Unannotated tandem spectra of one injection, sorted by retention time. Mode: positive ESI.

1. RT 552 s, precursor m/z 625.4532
175.133,60 211.093,39 331.207,44 389.249,94
438.286,35 447.292,100 496.325,38 505.334,67
563.374,63 621.415,75

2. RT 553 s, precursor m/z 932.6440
233.173,21 447.291,19 505.331,24 563.374,22
621.417,21 679.460,22 795.540,18 853.580,20
929.653,21 932.646,100

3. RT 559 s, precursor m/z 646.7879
115.074,39 117.091,59 175.132,44 361.197,36
363.213,100 389.252,61 447.294,85 505.336,99
563.377,45 621.417,45

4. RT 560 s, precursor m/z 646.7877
117.091,54 233.173,47 331.209,48 363.215,89
389.249,98 390.258,39 447.293,95 505.332,81
563.377,82 621.416,100

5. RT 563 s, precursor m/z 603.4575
123.043,4 319.189,8 347.219,100 348.223,25
603.459,23

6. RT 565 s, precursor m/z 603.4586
303.158,9 305.173,22 306.177,9 317.173,11
319.186,11 347.219,100 348.226,21 601.441,12
601.544,11 603.456,65

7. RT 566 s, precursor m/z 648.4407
361.235,41 363.213,24 389.252,28 447.291,37
505.335,32 563.376,22 621.420,25 645.469,59
646.473,54 648.439,100

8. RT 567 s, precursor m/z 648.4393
331.209,22 361.232,31 389.249,28 447.292,26
505.331,25 563.373,23 621.419,27 645.470,30
646.469,32 648.436,100

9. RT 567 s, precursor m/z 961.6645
233.175,21 389.247,20 447.290,31 505.331,24
563.374,27 621.418,22 795.540,22 959.644,54
960.137,48 961.667,100

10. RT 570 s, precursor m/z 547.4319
263.161,100 264.162,15 281.169,5 547.429,23

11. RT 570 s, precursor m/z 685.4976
107.087,5 165.086,5 377.228,6 399.208,6
401.226,100 402.232,39 403.241,13 404.254,4
431.268,5 685.498,57

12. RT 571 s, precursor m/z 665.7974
227.199,100 228.202,34 233.174,29 385.231,41
389.251,56 447.290,54 505.331,41 563.374,36
621.418,31 663.507,36

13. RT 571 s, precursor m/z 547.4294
263.161,100 264.163,17 547.429,19

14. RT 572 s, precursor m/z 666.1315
117.091,52 167.106,59 175.132,55 233.173,51
385.228,47 389.248,86 447.290,91 505.332,71
563.376,81 621.414,100

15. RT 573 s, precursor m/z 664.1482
117.091,100 233.174,65 389.249,72 447.291,94
448.296,42 505.335,82 563.378,49 564.379,43
621.416,56 661.497,57

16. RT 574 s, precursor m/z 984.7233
115.074,9 117.090,31 175.132,24 233.174,38
335.222,13 505.335,19 563.373,11 679.463,11
737.504,12 984.716,100

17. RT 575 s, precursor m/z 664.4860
117.091,62 175.134,60 233.176,41 313.198,48
371.244,42 389.254,100 447.293,71 505.338,76
563.378,78 621.419,62

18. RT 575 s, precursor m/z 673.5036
333.169,51 359.219,13 361.200,9 361.235,16
363.215,14 385.238,11 386.240,14 389.233,19
671.510,25 673.505,100

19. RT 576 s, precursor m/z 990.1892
175.134,17 227.198,17 233.176,17 389.255,16
447.296,16 563.378,19 621.420,16 737.498,19
987.708,16 990.188,100

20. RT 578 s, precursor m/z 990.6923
389.254,30 447.296,25 563.380,20 679.467,20
795.548,28 969.674,19 987.707,19 988.670,40
989.171,41 990.695,100

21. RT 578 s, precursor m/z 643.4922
253.217,11 267.236,8 317.174,100 318.178,13
347.222,9 359.218,12 361.235,9 363.217,8
641.466,10 643.491,23

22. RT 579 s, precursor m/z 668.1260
275.164,29 293.177,36 389.252,63 447.294,42
496.331,38 505.336,40 506.343,22 563.375,37
621.417,23 668.128,100

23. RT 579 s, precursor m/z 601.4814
261.147,100 262.149,17 289.179,4 343.222,9
347.221,29 348.225,4 601.481,38

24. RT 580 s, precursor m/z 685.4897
345.205,54 399.217,66 403.246,76 431.275,84
447.293,66 563.383,59 621.422,62 679.466,78
683.513,75 683.545,100

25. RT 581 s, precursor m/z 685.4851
117.091,53 175.135,54 345.204,78 399.217,77
403.250,68 431.278,92 505.342,57 563.378,63
683.489,78 683.540,100

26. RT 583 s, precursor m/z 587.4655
151.113,5 193.126,8 194.128,6 233.114,19
261.145,6 289.182,5 331.226,100 332.227,17
585.467,5 587.466,18

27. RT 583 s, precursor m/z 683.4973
117.091,88 175.135,68 389.251,100 431.279,49
438.287,68 447.294,80 505.334,79 563.378,81
621.420,67 679.461,79

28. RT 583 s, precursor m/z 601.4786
225.187,8 253.218,13 261.147,100 262.149,19
267.231,8 275.162,27 276.168,6 289.178,10
347.224,10 601.481,49

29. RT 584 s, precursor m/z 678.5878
227.202,24 233.176,6 255.232,100 256.236,17
283.266,17 363.214,12 364.217,14 675.511,13
676.521,15 678.597,6

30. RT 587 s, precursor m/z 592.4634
95.052,26 119.093,21 181.084,28 197.077,25
207.102,27 255.241,19 291.195,25 310.304,28
589.428,22 592.463,100

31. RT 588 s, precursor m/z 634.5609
227.201,29 241.218,10 255.232,100 256.236,22
283.265,15 293.177,7 347.219,61 348.224,30
631.493,12 632.487,7

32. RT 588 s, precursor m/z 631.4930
227.201,10 255.232,44 283.263,6 319.190,5
345.195,4 347.220,100 348.224,22 349.224,5
629.472,6 631.495,16

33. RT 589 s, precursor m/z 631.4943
227.201,10 255.233,28 283.265,4 319.187,6
345.238,7 347.220,100 348.224,24 629.487,4
631.490,20

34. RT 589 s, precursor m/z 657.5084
283.267,6 315.158,6 317.174,100 318.176,14
319.184,6 347.218,9 361.238,29 655.489,8
657.506,38

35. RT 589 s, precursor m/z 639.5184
123.118,9 159.120,6 225.110,7 255.225,6
299.160,10 301.183,6 311.295,7 327.195,9
637.487,11 639.518,100

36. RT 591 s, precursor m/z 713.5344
207.130,4 401.231,100 402.233,23 403.238,7
429.258,7 431.277,7 710.561,12 711.515,9
711.564,4 713.534,54

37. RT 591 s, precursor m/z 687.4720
361.235,32 389.254,30 431.278,95 432.283,37
438.284,27 447.296,34 505.337,37 621.418,37
685.434,45 687.474,100

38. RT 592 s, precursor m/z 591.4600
194.090,5 227.199,8 228.201,5 255.232,43
256.238,5 263.165,5 283.260,6 589.447,6
589.482,5 591.461,100

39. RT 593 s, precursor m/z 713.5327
375.236,9 401.231,100 402.239,16 403.243,12
429.260,13 431.274,33 471.387,9 687.465,8
711.506,15 713.532,73

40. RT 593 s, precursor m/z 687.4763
345.204,17 389.249,20 431.279,100 432.280,37
447.291,21 467.304,18 496.331,17 505.335,23
679.466,17 687.472,86

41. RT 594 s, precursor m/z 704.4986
117.091,47 175.133,54 313.200,45 361.201,42
429.285,38 447.291,37 505.337,55 679.466,45
701.534,100 702.535,64

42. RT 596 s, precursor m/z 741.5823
127.112,10 133.102,8 297.223,11 399.201,10
401.231,15 429.263,17 459.280,8 739.495,10
739.554,11 741.586,100

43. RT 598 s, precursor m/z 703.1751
90.977,8 158.962,21 226.952,100 227.959,7
362.926,12 380.243,5 430.905,6 447.297,7
524.824,5 679.461,7

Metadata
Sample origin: Homo sapiens
Acquired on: maXis
Study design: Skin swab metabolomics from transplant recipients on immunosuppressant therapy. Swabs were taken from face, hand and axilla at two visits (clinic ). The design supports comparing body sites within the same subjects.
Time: clinic visit
Side: Right
Treatment: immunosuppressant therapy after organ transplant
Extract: methanol 100%
Method: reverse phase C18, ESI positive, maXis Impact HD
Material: hand skin swab
Clinical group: transplant recipients, chronic illness
Study: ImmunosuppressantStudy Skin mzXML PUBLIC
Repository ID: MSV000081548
